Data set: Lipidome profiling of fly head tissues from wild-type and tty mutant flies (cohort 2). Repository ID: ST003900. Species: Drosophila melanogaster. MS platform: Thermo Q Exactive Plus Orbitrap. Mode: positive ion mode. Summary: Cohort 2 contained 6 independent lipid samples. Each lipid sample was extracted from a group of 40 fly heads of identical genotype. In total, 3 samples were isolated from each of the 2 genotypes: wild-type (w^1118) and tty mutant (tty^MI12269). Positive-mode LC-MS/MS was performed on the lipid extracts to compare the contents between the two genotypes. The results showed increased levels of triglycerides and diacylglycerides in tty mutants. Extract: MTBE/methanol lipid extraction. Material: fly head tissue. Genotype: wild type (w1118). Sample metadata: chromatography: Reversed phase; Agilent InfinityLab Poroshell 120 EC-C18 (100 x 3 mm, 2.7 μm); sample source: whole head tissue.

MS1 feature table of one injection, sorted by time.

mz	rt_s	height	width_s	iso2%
490.290	558	1.4e5	4	-
516.239	559	4.6e5	13	-
614.482	559	4.6e5	9	-
642.477	559	3.4e5	10	-
943.576	559	3.2e5	7	-
429.318	559	2.7e5	15	-
659.444	559	2.6e5	9	-
378.284	559	2.0e5	7	-
460.275	559	2.0e5	7	-
383.240	559	2.0e5	6	-
1000.084	559	1.8e5	3	-
477.964	559	1.8e5	5	-
338.232	559	1.7e5	7	-
510.355	559	1.7e5	6	-
538.881	559	1.7e5	5	-
638.446	559	1.5e5	4	-
313.365	559	1.4e5	10	-
308.279	559	1.4e5	4	-
413.287	559	1.2e5	3	-
424.362	559	5.1e5	16	-
716.478	559	2.5e5	5	-
339.250	559	2.2e5	15	-
376.341	559	1.8e5	14	-
965.558	559	1.7e5	7	-
987.082	559	1.6e5	14	-
771.430	559	1.4e5	6	-
406.355	560	1.3e5	9	-
419.255	560	2.9e5	21	-
399.357	560	1.5e5	7	-
932.580	561	4.5e5	5	-
307.224	561	4.0e5	17	-
944.580	561	1.8e5	6	-
425.366	561	1.6e5	14	-
319.224	561	1.4e5	3	-
345.239	561	1.3e5	3	-
339.213	561	1.2e5	4	-
488.273	561	5.3e5	11	-
423.350	561	2.6e5	10	-
596.383	561	1.8e5	7	-
421.339	561	1.7e5	12	-
372.347	561	1.7e5	14	-
436.281	561	1.3e5	5	-
716.979	561	1.2e5	7	-
758.391	561	1.2e5	6	-
509.301	562	5.0e5	11	-
530.823	562	1.2e5	5	-
570.456	563	5.7e5	10	-
986.581	563	1.7e5	8	-
997.572	563	1.6e5	4	-
468.298	563	1.5e5	9	-
615.920	563	1.5e5	6	-
1037.653	563	8.1e5	5	-
437.265	563	6.3e5	29	-
974.627	563	4.9e5	7	-
598.452	563	3.7e5	14	-
326.268	563	3.1e5	10	-
459.247	563	3.0e5	15	-
996.104	563	1.9e5	6	-
984.608	563	1.7e5	6	-
777.986	563	1.5e5	6	-
422.347	564	9.7e5	13	-
386.362	564	4.1e5	13	-
506.288	564	3.8e5	7	-
1017.587	564	3.6e5	7	-
331.224	564	2.7e5	17	-
520.790	564	2.3e5	4	-
536.301	564	2.1e5	9	-
554.392	564	2.0e5	12	-
1004.628	564	1.9e5	4	-
377.321	564	1.8e5	10	-
485.308	564	1.7e5	12	-
1017.630	564	1.5e5	4	-
766.990	564	1.5e5	5	-
426.987	564	1.5e5	11	-
337.329	564	1.4e5	10	-
616.288	564	1.3e5	11	-
756.959	564	1.2e5	4	-
313.234	564	1.2e5	10	-
991.671	564	7.0e5	7	-
518.822	564	3.4e5	6	-
536.293	564	2.7e5	14	-
765.987	564	2.7e5	4	-
517.280	564	2.6e5	5	-
1007.140	564	1.6e5	7	-
716.478	564	1.4e5	5	-
593.404	564	1.3e5	7	-
1016.162	565	1.6e5	6	-
993.631	565	1.5e5	9	-
973.624	565	9.1e5	7	-
682.326	565	2.2e5	8	-
506.790	565	2.1e5	6	-
878.535	565	1.4e5	7	-
355.190	565	1.2e5	12	-
408.344	566	8.3e5	16	-
427.302	566	4.2e5	6	-
992.674	566	4.0e5	7	-
380.336	566	4.0e5	13	-
515.313	566	2.5e5	6	-
1003.157	566	2.2e5	6	-
498.801	566	2.0e5	5	-
419.282	566	2.0e5	5	-
571.460	566	1.8e5	12	-
498.300	566	1.8e5	6	-
558.281	566	1.5e5	4	-
779.496	566	1.4e5	8	-
1003.594	566	1.3e5	8	-
610.279	566	1.2e5	8	-
556.390	566	1.2e5	13	-
438.269	566	1.9e5	8	-
603.298	566	1.5e5	9	-
364.232	566	1.2e5	8	-
520.289	567	2.9e5	7	-
329.006	567	1.6e5	10	-
676.309	567	1.3e5	12	-
594.307	567	5.8e5	8	-
555.387	567	5.7e5	11	-
409.285	567	2.3e5	9	-
409.347	567	2.2e5	7	-
555.429	567	1.7e5	11	-
377.172	567	1.5e5	15	-
1041.675	567	1.4e5	8	-
559.381	567	1.4e5	3	-
1022.623	567	1.2e5	4	-
338.967	567	1.2e5	14	-
376.318	568	5.4e5	19	-
623.315	568	4.3e5	8	-
385.292	568	3.2e5	6	-
578.329	568	2.7e5	11	-
414.357	568	2.6e5	13	-
302.268	568	1.8e5	24	-
465.207	568	1.6e5	15	-
457.312	568	1.3e5	7	-
475.296	568	1.3e5	12	-
521.330	568	5.2e5	11	-
336.325	568	5.0e5	15	-
528.391	568	1.2e5	7	-
975.540	569	1.9e5	7	-
485.265	569	1.5e5	7	-
452.357	569	1.2e5	5	-
539.318	569	4.0e5	10	-
508.289	569	2.4e5	9	-
584.399	569	1.2e5	4	-
949.623	570	7.6e5	7	18
548.295	570	5.8e5	16	-
953.559	570	4.0e5	7	-
554.425	570	4.0e5	10	-
555.412	570	2.6e5	10	-
375.156	570	2.2e5	13	-
537.296	570	1.7e5	10	-
531.386	570	1.5e5	9	-
863.074	570	1.4e5	11	-
534.363	571	2.1e5	11	-
596.383	571	1.2e5	6	-
473.767	571	1.8e5	5	-
465.277	571	1.3e5	7	-
508.791	571	1.3e5	9	-
313.273	572	9.3e5	23	-
494.289	572	3.0e5	7	-
993.587	572	2.2e5	10	-
337.234	572	2.2e5	7	-
921.407	572	1.8e5	12	-
549.298	572	1.5e5	17	-
505.280	572	1.4e5	6	-
430.887	572	1.3e5	18	-
498.256	572	1.1e6	13	-
492.248	572	7.7e5	9	-
929.559	572	7.4e5	11	-
526.430	572	7.4e5	13	-
552.260	572	6.5e5	11	-
951.540	572	2.7e5	9	-
541.397	572	2.4e5	10	-
980.600	572	1.8e5	6	-
600.311	572	1.4e5	14	-
972.106	572	1.3e5	4	-
778.993	572	1.3e5	11	-
315.252	572	1.2e5	12	-
306.300	572	1.2e5	16	-
453.985	572	1.2e5	11	-
560.385	572	1.2e5	7	-
327.229	573	3.7e5	10	-
370.201	573	2.5e5	11	-
511.403	573	1.7e5	12	-
506.360	573	1.5e5	10	-
568.232	573	1.4e5	10	-
473.266	574	2.5e5	9	-
979.597	574	2.3e5	6	-
958.595	574	1.9e5	6	-
952.544	574	1.7e5	11	-
309.226	574	1.2e5	6	-
482.404	574	8.4e5	11	-
510.400	574	5.1e5	11	-
341.266	574	4.9e5	12	-
437.285	574	3.5e5	11	-
536.282	574	3.2e5	11	-
904.380	574	3.0e5	12	-
527.434	574	2.6e5	12	-
383.276	574	2.4e5	10	-
487.359	574	2.4e5	7	-
840.558	574	2.3e5	2	-
515.355	574	2.3e5	8	-
